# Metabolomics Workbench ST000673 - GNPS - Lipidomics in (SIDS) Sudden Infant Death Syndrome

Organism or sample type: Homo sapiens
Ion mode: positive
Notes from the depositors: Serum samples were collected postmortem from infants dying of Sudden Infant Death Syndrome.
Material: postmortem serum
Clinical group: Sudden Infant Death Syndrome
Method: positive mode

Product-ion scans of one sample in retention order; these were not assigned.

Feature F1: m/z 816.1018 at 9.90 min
86.1033 4
184.0734 100
516.4824 4
516.5108 40
519.4360 5
798.7750 3

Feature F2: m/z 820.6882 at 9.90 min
520.4419 61
521.4481 93
522.4573 90
523.4623 100
524.4732 57
525.4766 55
547.4611 61
575.4926 77
603.5239 88
803.7015 63

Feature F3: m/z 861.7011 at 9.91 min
59.0621 2
581.4451 1
760.5805 11
774.5947 1
774.6182 1
788.6207 2
844.6932 2
844.7208 4
844.8143 1
861.6923 100

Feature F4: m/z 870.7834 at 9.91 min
263.2368 5
337.2733 3
571.4699 12
573.4842 100
575.5004 13
597.4840 3
599.4999 78
601.5142 3
835.7134 6
853.7237 61

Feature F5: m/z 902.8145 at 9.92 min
74.0985 3
102.1288 28
573.4864 3
575.5042 2
599.5019 2
601.5153 2
786.6022 1
787.5887 2
885.7000 9
902.8062 100

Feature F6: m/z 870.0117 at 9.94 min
523.4705 69
524.4753 100
547.4703 27
548.4735 42
550.4922 16
573.4852 25
596.4756 31
599.5013 16
624.5033 32
852.7107 52

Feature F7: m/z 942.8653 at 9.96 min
88.1135 100
89.1168 19
116.1440 25
599.5028 4
601.5115 6
603.5248 3
629.5400 6
630.5497 9
631.5524 9
925.7738 8

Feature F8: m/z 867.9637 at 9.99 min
88.1140 18
89.1176 6
116.1442 100
117.1473 17
563.7950 4
578.5202 7
579.5167 5
580.5115 4
580.5294 5
606.5494 4

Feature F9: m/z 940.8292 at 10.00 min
88.1139 28
577.5192 1
601.5153 1
603.5343 2
625.5146 1
627.5336 2
629.5477 12
923.7673 3
940.8247 100

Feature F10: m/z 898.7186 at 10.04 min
576.5023 5
597.4866 13
598.4899 44
599.4965 70
600.5059 74
601.5101 98
602.5208 52
603.5241 56
863.7341 12
881.7480 100

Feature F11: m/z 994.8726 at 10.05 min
88.1136 57
89.1173 11
116.1442 100
429.3723 33
430.3641 8
430.3820 26
445.3602 48
517.4822 13
794.7003 7
907.7315 18

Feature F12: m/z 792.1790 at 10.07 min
493.4218 47
495.4417 100
519.4403 44
521.4497 32
547.4719 37
575.5043 91
577.5215 76
616.1783 48
617.1730 69
617.2059 26

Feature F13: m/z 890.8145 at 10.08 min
88.1138 52
575.5020 9
577.5176 38
579.5325 2
591.4958 1
603.5335 12
605.5515 1
617.5119 2
873.7488 3
890.8088 100

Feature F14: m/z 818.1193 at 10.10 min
184.0695 10
518.5210 34
518.5499 9
519.4438 89
521.4608 100
523.4677 28
547.4799 9
579.5473 10
601.5210 73

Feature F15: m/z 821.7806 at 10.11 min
521.4539 39
522.4568 63
523.4690 70
524.4719 100
547.4693 46
548.4721 78
575.5005 41
576.5038 82
578.5196 41
604.5353 54

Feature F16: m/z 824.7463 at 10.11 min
522.4532 5
523.4634 8
524.4698 10
525.4750 11
526.4794 12
550.4799 9
551.4886 5
578.5116 7
579.5189 7
824.7463 100

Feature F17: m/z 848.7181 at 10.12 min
548.4744 79
549.4795 100
550.4890 98
551.4922 98
575.4952 50
576.5059 36
577.5087 41
602.5213 65
603.5244 83
831.7328 41

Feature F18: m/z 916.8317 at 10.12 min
88.1136 45
601.5174 7
603.5323 26
605.5469 10
617.5093 2
899.7657 4
916.8232 100

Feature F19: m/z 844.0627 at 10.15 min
257.2060 12
522.4558 34
544.5427 100
599.5165 18
602.5303 37

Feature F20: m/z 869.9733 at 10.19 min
184.0701 18
550.4800 10
572.5833 19
596.4652 9
597.5015 6
598.5790 14
623.5096 9
782.5643 100
782.6039 12
852.6971 10

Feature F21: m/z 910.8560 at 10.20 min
589.5160 100
601.5153 13
611.5024 24
612.6058 10
613.5165 18
623.4989 15
625.5168 14
637.5184 8
892.8440 52
893.7534 36

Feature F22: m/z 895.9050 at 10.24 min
88.1136 28
89.1162 8
116.1440 100
117.1472 13
537.4863 5
574.4871 7
575.4983 8
579.5275 10
598.5891 6
808.5887 19

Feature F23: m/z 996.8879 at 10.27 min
88.1141 11
89.1157 2
116.1440 30
796.7144 1
822.7455 1
823.7632 1
853.7462 1
979.7147 1
996.8781 100

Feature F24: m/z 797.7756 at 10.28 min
495.4391 36
496.4432 60
523.4705 59
524.4738 100
551.5025 25
552.5049 60
579.5331 22
580.5364 60

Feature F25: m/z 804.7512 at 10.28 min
505.4595 22
507.4749 63
509.4911 49
519.4412 24
521.4557 10
531.4799 12
545.4584 9
559.5090 27
587.5383 100
787.7153 32

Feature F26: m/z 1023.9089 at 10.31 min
88.1137 3
116.1444 65
117.1469 7
143.1179 6
184.0730 5
823.7490 3
850.7609 3
853.7265 16
879.7173 7
1023.8985 100

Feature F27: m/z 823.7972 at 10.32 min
521.4550 19
522.4592 33
523.4706 62
524.4742 100
549.4864 44
550.4898 88
552.5063 23
577.5180 32
578.5218 78
606.5531 27

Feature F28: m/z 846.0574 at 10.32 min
184.0745 28
548.4850 33
548.5750 67
549.4793 100
549.4904 58
573.4803 43
600.4995 70
758.5508 69
810.8630 91
828.8344 20

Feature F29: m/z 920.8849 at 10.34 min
88.1134 100
89.1171 20
116.1443 12
599.4999 5
606.5560 6
607.5521 6
613.8892 14
614.8939 47
615.8964 48
616.8983 18

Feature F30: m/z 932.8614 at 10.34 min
74.0984 3
102.1286 29
932.8560 100

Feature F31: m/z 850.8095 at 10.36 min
549.4795 17
550.4886 23
551.4966 44
552.5044 66
553.5077 64
575.5007 24
576.5046 83
577.5084 100
579.5215 14
605.5386 15

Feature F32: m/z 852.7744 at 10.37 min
550.4802 5
552.4998 8
553.5092 9
554.5116 11
555.5068 5
576.5068 4
577.5056 12
578.5135 15
579.5140 12
852.7776 100

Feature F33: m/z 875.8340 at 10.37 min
263.2366 7
575.4986 67
576.5018 88
577.5131 57
578.5171 100
601.5142 61
602.5179 89
604.5323 15
840.7474 8
858.7565 51

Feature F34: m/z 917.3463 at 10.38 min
611.8768 16
612.8814 99
613.8886 72
614.8930 10
917.3383 100

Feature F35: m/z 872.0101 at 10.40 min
572.5750 84
573.4911 36
576.5116 65
598.4961 51
598.5801 41
599.5118 64
770.6134 36
784.5936 60
854.7269 100
854.8340 49

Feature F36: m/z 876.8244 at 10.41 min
574.4905 14
575.5000 39
576.5060 81
577.5104 100
578.5209 79
579.5247 87
601.5192 20
602.5214 73
603.5252 91
859.7648 36

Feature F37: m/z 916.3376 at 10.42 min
610.8714 5
611.8777 51
612.8844 47
613.8900 18
614.8956 2
916.3362 100

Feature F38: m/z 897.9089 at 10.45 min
88.1133 20
575.5037 39
576.5024 100
598.4862 31
599.5090 26
600.5062 74
600.6007 30
624.5121 22
810.5932 87
880.7414 44

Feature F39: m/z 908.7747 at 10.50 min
74.0976 13
102.1279 100
561.5239 41
579.5313 9
587.5402 31
611.5397 31
623.4963 11
649.5084 11
651.5333 14
891.7701 39

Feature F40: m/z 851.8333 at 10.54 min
549.4860 15
550.4895 27
551.5010 60
552.5038 85
577.5162 68
578.5195 100
580.5355 8
605.5490 7
606.5524 17
834.7581 5

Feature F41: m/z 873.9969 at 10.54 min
573.4893 22
574.4926 27
575.5026 72
576.5036 100
599.5002 25
600.5027 60
602.5079 28
786.6056 23
856.7385 48
856.8649 21

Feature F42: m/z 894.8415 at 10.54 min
88.1137 11
552.5165 3
577.5010 3
578.5185 2
623.4733 2
623.5008 3
623.5197 3
829.6473 2
859.7094 4
894.8380 100

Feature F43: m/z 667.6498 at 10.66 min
135.1170 3
147.1172 4
161.1326 5
175.1481 3
233.2260 2
243.2110 3
244.2144 2
259.2421 2
369.3504 79
370.3538 100

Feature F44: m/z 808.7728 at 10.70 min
507.4743 17
509.4895 100
521.4554 15
535.5049 47
537.5218 24
549.4846 12
563.5354 43
591.5667 89
791.7456 29
808.7681 97

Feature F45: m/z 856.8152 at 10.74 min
552.5092 9
553.5076 15
554.5115 17
555.5175 12
580.5359 8
581.5397 21
582.5404 31
583.5452 20
610.5807 2
856.8082 100

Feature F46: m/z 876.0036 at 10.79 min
575.5024 44
575.5383 18
576.5120 93
577.5164 42
578.5256 100
588.5391 11
590.5496 12
601.5141 26
602.5174 66
858.7791 27

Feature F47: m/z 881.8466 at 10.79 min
552.5035 14
577.5158 10
578.5165 41
579.5237 85
580.5301 100
581.5390 83
582.5417 60
606.5504 26
607.5547 55
608.5602 72

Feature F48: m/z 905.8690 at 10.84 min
576.5049 7
578.5184 7
603.5333 47
604.5369 92
605.5490 51
606.5523 100
607.5644 17
608.5685 34
631.5654 6
632.5664 14

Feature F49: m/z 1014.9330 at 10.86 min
88.1137 5
102.1281 16
603.5248 3
629.5622 4
631.5635 4
633.5787 5
871.7643 4
997.8529 3
997.8863 3
1014.9290 100

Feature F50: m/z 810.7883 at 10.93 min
184.0729 50
509.4922 25
523.4714 12
537.5211 100
551.5002 13
565.5532 21
593.5829 45
750.5737 30
793.7570 20
810.7900 50

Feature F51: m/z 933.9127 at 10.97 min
578.5212 27
603.5334 18
604.5368 31
605.5494 28
606.5521 48
631.5646 30
632.5679 58
633.5799 60
634.5822 100
660.5996 33

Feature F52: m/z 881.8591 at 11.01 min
496.4400 2
551.5040 3
552.5034 5
579.5317 53
580.5356 100
581.5436 2
607.5609 22
608.5678 51
636.6026 3
664.6285 3

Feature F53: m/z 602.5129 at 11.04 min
88.1132 36
416.2520 2
417.2522 3
602.5165 100

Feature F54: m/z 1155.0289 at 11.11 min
575.5042 7
577.5198 10
601.5157 7
855.7377 21
857.7540 12
881.7535 12
987.7534 5
1059.7632 5
1119.8489 5
1155.0211 100

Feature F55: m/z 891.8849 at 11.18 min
589.5530 24
590.5567 50
591.5694 50
592.5723 100
593.5845 21
594.5886 44
604.5355 17
606.5507 10
618.5878 10
874.8253 23

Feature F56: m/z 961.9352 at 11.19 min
577.5171 29
578.5204 43
605.5478 15
606.5513 26
659.5944 18
660.5983 40
661.6102 48
662.6130 100
687.6262 18
688.6288 44

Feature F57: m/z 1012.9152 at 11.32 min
601.5166 10
627.5327 3
629.5487 2
687.6259 2
689.6415 2
711.6270 2
713.6409 14
715.6567 15
995.8948 7
1012.9222 100

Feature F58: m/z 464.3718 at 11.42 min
74.0983 80
88.1126 3
102.1234 5
177.0913 3
343.0218 3
429.3579 3
431.0874 5
447.1216 11
447.3378 4
464.3716 100

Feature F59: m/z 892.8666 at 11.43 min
577.5131 3
591.5667 68
593.5834 100
605.5456 17
619.5975 14
621.6104 3
827.6568 2
857.7010 3
875.8399 15
892.8604 77

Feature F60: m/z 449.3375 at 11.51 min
59.0636 45
88.1134 3
102.1271 2
284.9567 3
307.1716 2
366.1721 2
366.2619 2
407.1891 2
414.2954 2
449.3396 100

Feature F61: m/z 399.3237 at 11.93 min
88.1135 10
102.1289 4
173.0964 4
199.0722 4
299.1612 7
338.9675 10
339.1487 4
381.3159 29
382.3364 4
399.3228 100

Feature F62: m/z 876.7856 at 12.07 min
575.5008 5
576.5056 3
577.5159 51
578.5214 2
579.5265 6
602.5164 2
603.5303 27
789.6163 2
859.7636 2
876.7957 100

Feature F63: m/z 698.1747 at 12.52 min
498.1512 2
521.1387 13
594.1669 20
638.1572 100
656.1688 10
698.1751 59

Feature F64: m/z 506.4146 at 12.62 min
74.0981 2
88.1134 17
116.1436 100
471.2217 3
506.4204 32

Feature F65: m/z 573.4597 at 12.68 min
59.0630 21
314.2762 2
455.2209 8
490.2041 2
513.1760 7
529.2157 2
537.2236 6
538.3774 3
538.4887 6
573.4655 100

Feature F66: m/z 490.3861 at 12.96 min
83.0872 3
88.1129 11
100.1131 54
102.1301 2
391.2917 3
473.2802 3
473.3097 2
473.3299 2
473.3662 2
490.3864 100

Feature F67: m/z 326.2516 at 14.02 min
88.1133 100
89.1180 5
102.1271 4
181.0153 10
239.1499 10
265.9876 20
284.1611 5
291.1505 5
309.1668 9
309.2261 37

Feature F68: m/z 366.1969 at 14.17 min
88.1130 55
201.0450 10
223.1050 5
279.0930 100
282.1815 3
331.2579 6
366.1982 33

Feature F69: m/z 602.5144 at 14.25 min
88.1135 100
133.0849 3
416.2568 6
417.2634 16
555.2534 3

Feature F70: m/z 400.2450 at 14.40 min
74.0985 4
88.1131 100
102.1274 2
271.1539 6
382.3236 4
383.2086 3
383.2804 9
400.2488 51

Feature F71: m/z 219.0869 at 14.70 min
54.9891 5
98.9762 100
133.9803 2
158.9965 28
159.0326 31
200.9228 4
203.1435 9

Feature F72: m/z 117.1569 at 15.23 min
58.0685 7
59.0718 5
72.0834 4
73.0860 5
74.0988 68
75.1020 100

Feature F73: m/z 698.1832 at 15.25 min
498.1479 3
521.1367 14
579.1434 2
593.1643 2
594.1674 23
638.1566 100
656.1681 11
698.1774 56

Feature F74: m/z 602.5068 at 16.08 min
88.0761 1
88.1132 55
133.0857 2
415.2461 1
416.2590 5
417.2587 6
525.2183 4
585.4366 2
602.5134 100

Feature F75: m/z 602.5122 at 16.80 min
88.0758 1
88.1131 33
133.0857 1
415.2563 1
416.2585 3
417.2560 5
537.2482 1
585.4313 1
602.5062 100

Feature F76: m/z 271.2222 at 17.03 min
88.1134 24
127.9549 42
169.9669 100
187.1450 28
210.9936 53
212.1297 29
229.1520 25
230.0244 28
253.2163 50
254.1478 44

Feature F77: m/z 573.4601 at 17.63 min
59.0639 20
372.2242 1
513.1750 1
573.4654 100

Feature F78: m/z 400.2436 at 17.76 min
74.0979 5
88.1135 100
271.1534 5
311.2941 3
339.9731 3
382.3166 4
383.2283 3
383.2806 6
400.2488 54

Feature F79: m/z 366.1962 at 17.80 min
88.1130 27
201.0473 13
223.1051 5
279.0924 100
282.1811 3
286.8937 2
296.9111 4
331.9574 4
348.9818 3
366.2007 28

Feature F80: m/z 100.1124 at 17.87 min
53.0426 3
55.0581 93
58.0684 2
59.0713 2
83.0876 80
100.1141 100

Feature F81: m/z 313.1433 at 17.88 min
91.0556 61
121.0277 2
127.0895 3
149.0229 100
205.0837 22
239.0741 3
296.2024 4
313.1422 48

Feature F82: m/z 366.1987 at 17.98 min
88.1136 26
181.0600 5
201.0481 13
223.1040 15
279.0938 100
282.1787 9
296.9140 10
331.9495 15
349.1915 6
366.1971 34

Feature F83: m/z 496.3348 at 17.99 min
104.1103 5
184.0726 49
313.2744 6
409.2419 5
461.3946 3
478.3243 8
478.3525 6
479.3702 4
479.4823 15
496.3394 100

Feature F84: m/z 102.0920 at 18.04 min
58.0682 17
60.0475 100
60.0837 21
72.0829 3
74.0985 12
102.0917 34

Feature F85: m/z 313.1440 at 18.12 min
65.0424 2
91.0554 83
121.0318 2
149.0226 100
205.0863 28
239.0671 2
271.9461 2
278.2220 2
313.1452 78

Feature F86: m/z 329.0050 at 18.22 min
59.0654 6
98.9854 91
174.9933 37
176.9861 24
186.1119 9
250.9994 15
252.9977 36
270.1500 9
312.1815 7
329.0057 100

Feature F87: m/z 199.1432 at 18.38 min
54.9883 8
98.9762 100
116.9481 8
140.0014 33
157.0952 10
157.9744 38
158.0120 56
180.9786 11
181.0271 8
199.1436 54
